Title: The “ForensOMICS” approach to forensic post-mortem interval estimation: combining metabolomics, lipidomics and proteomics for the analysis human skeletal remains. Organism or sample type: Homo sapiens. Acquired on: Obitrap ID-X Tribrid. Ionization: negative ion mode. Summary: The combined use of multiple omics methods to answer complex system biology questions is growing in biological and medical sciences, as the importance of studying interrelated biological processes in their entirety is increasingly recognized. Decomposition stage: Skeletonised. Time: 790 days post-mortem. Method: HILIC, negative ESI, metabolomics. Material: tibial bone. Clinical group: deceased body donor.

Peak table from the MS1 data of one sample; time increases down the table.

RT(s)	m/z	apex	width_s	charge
726	1094.845	3.0e4	27	-
726	421.324	2.2e4	14	-
726	827.583	1.1e5	104	1
726	630.807	5.0e4	58	-
726	780.742	3.9e4	7	1
726	770.713	2.6e4	4	1
726	1109.853	2.3e4	13	-
727	987.693	6.6e4	24	-
727	850.633	2.6e4	46	-
727	1150.877	2.4e4	61	-
727	948.650	2.4e4	9	-
727	840.782	2.3e4	30	-
728	916.669	4.4e4	31	-
728	905.602	2.5e4	19	-
728	760.524	2.5e4	17	-
729	988.696	5.1e4	18	1
729	770.794	4.5e4	61	-
729	999.687	3.3e4	13	-
729	946.648	1.1e5	21	-
729	908.640	2.3e4	23	-
731	1086.745	3.3e4	23	-
732	903.599	7.1e4	29	-
732	440.284	3.6e4	54	-
732	1099.979	3.6e4	6	1
732	1026.689	3.0e4	63	-
732	927.597	2.9e4	15	1
732	1056.777	2.4e4	26	-
732	1049.797	4.7e4	21	1
734	947.648	5.4e4	29	-
735	758.752	2.3e4	40	-
735	1109.853	2.7e4	10	-
735	1007.823	2.5e4	18	1
736	375.256	2.8e4	42	-
736	906.693	2.6e4	12	-
736	936.696	6.4e4	28	1
737	1051.797	3.5e4	19	1
737	1125.996	2.8e4	10	-
737	836.768	2.5e4	8	-
737	875.611	2.3e4	6	-
738	913.607	2.6e4	6	-
739	1091.844	6.0e4	21	-
739	1055.775	4.2e4	3	-
739	628.871	3.1e4	5	-
739	849.669	2.4e4	12	-
739	1126.999	2.2e4	5	-
739	776.811	5.2e4	112	-
739	839.613	3.1e4	41	-
739	1149.875	2.5e4	30	-
742	834.768	2.7e4	36	-
742	854.827	2.5e4	18	-
746	612.298	2.3e4	12	-
747	849.628	3.1e4	11	-
747	940.628	3.0e4	15	-
748	689.392	3.0e4	50	-
748	652.794	2.7e4	18	-
749	390.873	2.6e4	31	-
749	1052.873	2.3e4	5	-
750	1121.875	4.8e4	7	1
750	502.848	2.7e4	6	-
750	690.764	3.4e4	24	-
750	1116.877	3.1e4	5	1
750	756.752	2.4e4	6	-
752	377.299	3.8e4	25	-
752	905.691	3.7e4	19	-
752	917.674	3.7e4	9	-
752	1027.685	3.1e4	46	-
753	482.331	9.4e4	139	-
753	847.667	6.5e4	81	-
753	762.765	2.4e4	44	-
753	873.699	2.3e4	22	-
754	411.268	5.5e4	24	-
754	989.695	3.0e4	6	-
754	832.654	2.9e4	44	-
754	897.654	2.5e4	9	-
754	722.406	2.4e4	9	-
754	751.408	2.4e4	38	-
754	848.669	4.3e4	52	1
754	913.678	3.9e4	21	-
754	1006.798	3.2e4	19	-
754	688.765	2.6e4	26	-
754	477.342	2.5e4	95	-
756	982.676	2.8e4	51	-
756	1128.012	1.1e5	6	1
756	1174.017	9.1e4	6	1
756	1195.998	4.1e4	5	1
758	682.508	2.4e4	14	-
758	700.794	3.6e4	36	-
758	1101.994	2.3e4	5	1
758	590.821	2.3e4	24	-
760	844.797	3.6e4	8	-
760	406.305	2.7e4	8	-
760	524.848	2.6e4	45	-
760	874.700	2.4e4	9	-
760	978.760	9.8e4	21	-
760	895.653	7.4e4	22	-
760	871.631	6.7e4	23	-
760	1049.797	5.3e4	18	-
761	988.695	5.6e4	20	-
761	518.300	3.9e4	5	-
761	488.322	3.1e4	15	-
761	918.673	2.6e4	10	-
761	756.752	2.4e4	7	-
761	685.339	2.4e4	32	-
761	710.363	2.2e4	22	-
761	944.622	2.2e4	12	-
761	958.716	2.9e4	12	-
762	1085.907	5.5e4	5	1
762	1092.846	5.2e4	20	-
763	896.653	4.2e4	21	-
763	990.792	3.7e4	24	-
763	778.809	2.2e4	52	-
764	1005.795	4.6e4	29	-
764	1050.799	4.5e4	19	1
764	666.840	2.6e4	20	-
764	1093.844	4.3e4	19	1
765	987.692	7.4e4	18	-
765	1091.844	6.0e4	20	-
765	1192.924	5.5e4	11	-
765	939.627	5.5e4	93	-
765	1109.854	2.9e4	21	1
765	938.700	2.8e4	9	-
765	751.408	2.5e4	10	-
765	420.829	2.2e4	3	-
765	979.758	8.5e4	20	1
765	1052.798	2.7e4	18	-
767	831.652	5.2e4	17	-
767	409.289	4.8e4	57	-
767	1077.834	4.8e4	21	1
767	999.685	2.6e4	11	-
767	906.693	2.3e4	9	-
767	728.809	2.3e4	8	-
767	685.422	2.2e4	36	-
767	439.282	1.1e5	140	-
767	660.823	2.7e4	11	-
767	1070.729	2.6e4	25	-
769	999.834	2.9e4	5	1
770	1053.881	6.2e4	6	1
774	502.856	2.8e4	12	-
775	489.284	3.9e4	10	-
775	359.261	3.6e4	14	-
775	584.806	2.4e4	27	-
778	840.685	2.5e4	3	-
780	979.672	1.1e5	72	-
780	720.408	3.0e4	22	-
781	916.670	3.3e4	14	-
781	388.857	2.3e4	12	-
782	945.787	4.9e4	6	1
782	882.661	2.4e4	8	-
784	894.650	9.0e4	11	1
784	1113.937	3.1e4	3	-
784	945.646	1.1e5	13	1
784	620.779	2.6e4	20	-
784	722.405	2.6e4	20	-
784	454.847	2.2e4	79	-
785	917.674	2.7e4	9	-
785	590.821	2.3e4	68	-
785	1111.854	2.6e4	31	-
785	798.424	2.3e4	11	-
788	980.675	8.6e4	106	-
788	797.591	7.2e4	29	-
788	827.584	2.8e4	19	-
788	832.563	4.2e4	22	1
789	1015.818	2.4e4	25	-
789	840.782	2.2e4	15	-
790	936.696	7.1e4	26	-
790	825.584	3.7e4	20	-
790	873.699	3.0e4	25	1
790	1051.798	4.4e4	20	-
791	796.594	8.6e4	30	-
792	987.693	7.8e4	28	-
792	1069.807	2.4e4	23	-
792	1093.844	5.9e4	20	1
792	981.675	5.3e4	79	-
792	989.696	3.3e4	25	-
792	1110.856	3.0e4	19	-
793	1069.728	5.0e4	7	-
793	756.752	3.2e4	14	-
793	762.455	2.5e4	29	-
794	937.700	5.3e4	20	-
794	377.300	3.0e4	71	-
794	1068.808	2.6e4	11	-
794	947.737	2.4e4	48	1
795	988.696	5.7e4	17	-
795	958.716	2.8e4	19	-
796	1050.800	5.4e4	19	-
796	798.592	3.6e4	31	-
796	822.611	3.2e4	31	-
796	956.645	2.4e4	20	-
796	660.823	2.3e4	7	-
796	438.287	2.2e4	24	-
797	798.424	2.6e4	17	-
798	1049.797	5.7e4	30	-
799	999.834	5.9e4	6	1
800	377.243	2.9e4	160	-
801	1053.881	2.8e4	4	-
801	612.298	2.3e4	33	-
801	713.413	2.2e4	6	-
802	519.388	2.7e4	24	-
802	913.604	2.4e4	23	-
802	527.288	2.4e4	7	-
